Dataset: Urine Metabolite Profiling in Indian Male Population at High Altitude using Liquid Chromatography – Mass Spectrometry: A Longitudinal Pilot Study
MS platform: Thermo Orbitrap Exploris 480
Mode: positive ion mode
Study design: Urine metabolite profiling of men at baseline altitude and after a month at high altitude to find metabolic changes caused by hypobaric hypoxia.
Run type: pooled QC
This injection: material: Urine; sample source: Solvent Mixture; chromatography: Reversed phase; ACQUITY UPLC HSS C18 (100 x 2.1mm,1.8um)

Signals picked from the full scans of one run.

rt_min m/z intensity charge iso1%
4.76 270.1341 3.6e6 - -
4.76 242.6662 3.0e6 - -
4.76 139.1232 2.7e6 - -
4.76 257.1500 1.9e6 - -
4.78 162.0586 1.1e7 1 6
4.78 208.0641 1.1e7 - -
4.78 521.1242 7.6e6 - -
4.78 298.1654 7.2e6 - -
4.78 191.0376 6.3e6 - -
4.78 119.0163 6.2e6 - -
4.78 438.0974 4.3e6 - -
4.78 288.0308 4.3e6 - -
4.78 463.1931 3.8e6 1 22
4.78 295.1329 3.7e6 - -
4.78 102.0551 3.3e6 - -
4.78 304.0491 3.3e6 - -
4.78 343.1619 3.2e6 - -
4.78 456.1080 2.6e6 - -
4.78 127.0214 2.5e6 - -
4.78 146.0273 2.3e6 - -
4.79 339.0718 5.3e6 - -
4.79 241.1187 4.2e6 - -
4.79 203.1393 3.8e6 - -
4.79 336.1118 3.3e6 - -
4.79 399.1042 2.3e6 - -
4.79 265.1551 2.3e6 - -
4.79 396.1873 2.1e6 - -
4.81 579.2339 1.7e7 - -
4.81 296.1497 1.3e7 - -
4.81 218.1390 9.1e6 1 17
4.81 270.0435 8.0e6 1 13
4.81 281.1501 7.1e6 - -
4.81 173.0811 5.1e6 - -
4.81 190.1077 4.8e6 - -
4.81 155.0705 3.9e6 - -
4.81 328.2124 3.5e6 - -
4.81 328.1760 3.1e6 - -
4.81 282.0976 2.7e6 - -
4.81 169.0974 2.6e6 - -
4.81 324.1445 2.2e6 - -
4.81 283.0495 1.9e6 - -
4.82 340.1033 1.9e7 1 15
4.82 357.1300 1.6e7 1 17
4.82 346.1867 1.2e7 1 13
4.82 381.1512 1.1e7 - -
4.82 303.1080 9.4e6 - -
4.82 164.0709 7.7e6 - -
4.82 448.1948 7.2e6 - -
4.82 441.1513 6.6e6 1 22
4.82 106.0500 6.0e6 - -
4.82 343.1006 5.6e6 - -
4.82 650.2777 5.6e6 - -
4.82 312.1560 4.3e6 - -
4.82 216.1234 4.1e6 - -
4.82 407.1855 3.5e6 1 28
4.82 362.0853 3.0e6 - -
4.82 324.1924 3.0e6 - -
4.82 285.0974 2.9e6 - -
4.82 232.1184 2.6e6 - -
4.82 322.0926 2.5e6 - -
4.82 261.1237 1.9e6 - -
4.84 127.0755 1.3e7 - -
4.84 254.1504 5.6e6 - -
4.84 304.0821 5.3e6 - -
4.84 130.1592 4.0e6 - -
4.84 300.2021 3.1e6 - -
4.84 707.5765 3.1e6 - -
4.84 179.1182 2.9e6 - -
4.84 942.7651 2.7e6 3 96
4.84 816.8600 2.4e6 2 83
4.84 707.3256 1.9e6 2 123
4.84 167.0818 1.9e6 - -
4.86 300.1810 6.2e6 1 19
4.86 390.1403 5.4e6 - -
4.86 283.1756 5.3e6 - -
4.86 179.0705 2.6e6 - -
4.86 323.1219 2.3e6 - -
4.86 348.2024 2.2e6 - -
4.86 164.0379 2.2e6 - -
4.86 283.1294 2.2e6 - -
4.86 166.0865 1.9e6 - -
4.86 201.1125 1.9e6 - -
4.87 144.0810 1.6e7 1 12
4.87 184.0607 5.4e6 - -
4.87 236.0955 5.4e6 - -
4.87 185.0811 4.9e6 - -
4.87 326.1603 4.7e6 - -
4.87 396.1410 3.5e6 - -
4.87 161.1076 3.3e6 - -
4.87 390.1952 2.7e6 - -
4.89 269.1501 1.0e7 1 13
4.89 257.1500 9.1e6 - -
4.89 275.1606 7.7e6 - -
4.89 309.1426 7.2e6 - -
4.89 302.1603 4.2e6 - -
4.89 270.1340 3.2e6 - -
4.89 141.0912 2.7e6 - -
4.89 231.1343 2.3e6 - -
4.89 162.0413 2.1e6 - -
4.89 925.4494 2.0e6 - -
4.90 344.2074 1.9e7 1 18
4.90 593.1919 1.0e7 1 26
4.90 725.2199 1.0e7 - -
4.90 453.1625 4.8e6 - -
4.90 192.1056 3.4e6 - -
4.90 317.1235 3.3e6 - -
4.90 293.1501 2.0e6 - -
4.90 165.1388 2.0e6 - -
4.92 295.0751 1.6e7 1 14
4.92 271.0751 1.2e7 1 13
4.92 368.1379 9.6e6 - -
4.92 314.1814 7.0e6 - -
4.92 358.1438 6.5e6 - -
4.92 314.0842 6.1e6 - -
4.92 297.1549 6.1e6 - -
4.92 166.0323 5.9e6 - -
4.92 426.1451 5.8e6 - -
4.92 319.1367 4.5e6 - -
4.92 225.0696 4.4e6 - -
4.92 647.1458 4.2e6 - -
4.92 325.1510 3.5e6 - -
4.92 351.0416 3.3e6 - -
4.92 438.0974 2.9e6 - -
4.92 140.0170 2.6e6 - -
4.92 253.0645 2.5e6 - -
4.92 434.1664 2.5e6 - -
4.92 269.0595 2.5e6 - -
4.92 342.2128 2.4e6 - -
4.92 267.1707 1.9e6 - -
4.94 146.0602 1.5e7 1 12
4.94 328.1031 6.6e6 - -
4.94 197.1287 6.5e6 - -
4.94 190.0977 4.0e6 - -
4.94 309.1086 3.2e6 - -
4.94 342.2394 2.7e6 - -
4.94 391.1617 2.7e6 - -
4.94 304.1219 2.3e6 - -
4.94 167.1545 2.2e6 - -
4.94 294.1375 2.0e6 - -
4.94 177.0549 1.9e6 - -
4.94 196.0607 1.9e6 - -
4.95 233.1288 1.0e7 1 17
4.95 441.1513 7.7e6 1 20
4.95 502.1288 7.1e6 - -
4.95 295.1657 3.4e6 - -
4.95 153.0912 3.4e6 - -
4.95 210.1128 3.2e6 - -
4.95 360.2023 3.0e6 - -
4.95 286.1402 2.4e6 - -
4.95 171.1018 2.0e6 - -
4.97 327.0507 1.4e7 - -
4.97 304.1759 1.2e7 - -
4.97 346.2230 1.0e7 1 22
4.97 670.2171 6.5e6 - -
4.97 266.1139 4.8e6 - -
4.97 311.0701 4.4e6 - -
4.97 227.1030 3.5e6 - -
4.97 249.0873 3.3e6 - -
4.97 170.0603 3.2e6 1 20
4.97 184.6185 2.7e6 - -
4.97 253.1650 2.4e6 - -
4.97 131.0453 2.0e6 - -
4.97 382.1615 1.9e6 - -
4.97 329.0464 1.9e6 - -
4.99 257.1864 1.6e7 - -
4.99 326.0876 1.0e7 - -
4.99 330.1189 5.7e6 - -
4.99 490.1288 5.4e6 - -
4.99 166.1229 4.0e6 - -
4.99 420.1872 3.1e6 - -
4.99 248.1417 3.1e6 - -
4.99 380.1922 3.0e6 - -
4.99 144.0445 2.0e6 - -
4.99 338.1274 1.9e6 - -
5.00 409.2341 1.5e7 1 26
5.00 480.1543 1.1e7 1 23
5.00 333.1161 9.6e6 - -
5.00 118.0652 7.8e6 - -
5.00 232.1183 5.4e6 - -
5.00 259.1656 5.2e6 - -
5.00 300.1446 5.2e6 - -
5.00 356.1921 4.2e6 - -
5.00 291.1707 3.4e6 - -
5.00 190.0455 2.7e6 - -
5.00 396.1871 2.4e6 1 34
5.00 226.3705 2.4e6 - -
5.00 328.1760 2.3e6 - -
5.00 419.1556 2.0e6 - -
5.02 134.0602 1.2e7 - -
5.02 328.1608 9.8e6 - -
5.02 251.1394 6.6e6 - -
5.02 156.1021 6.6e6 - -
5.02 202.0478 6.4e6 - -
5.02 283.1292 6.2e6 - -
5.02 282.1452 5.8e6 - -
5.02 254.1027 4.9e6 - -
5.02 277.1186 4.8e6 1 14
5.02 576.1298 4.5e6 1 32
5.02 376.1244 2.8e6 - -
5.02 273.1272 2.1e6 - -
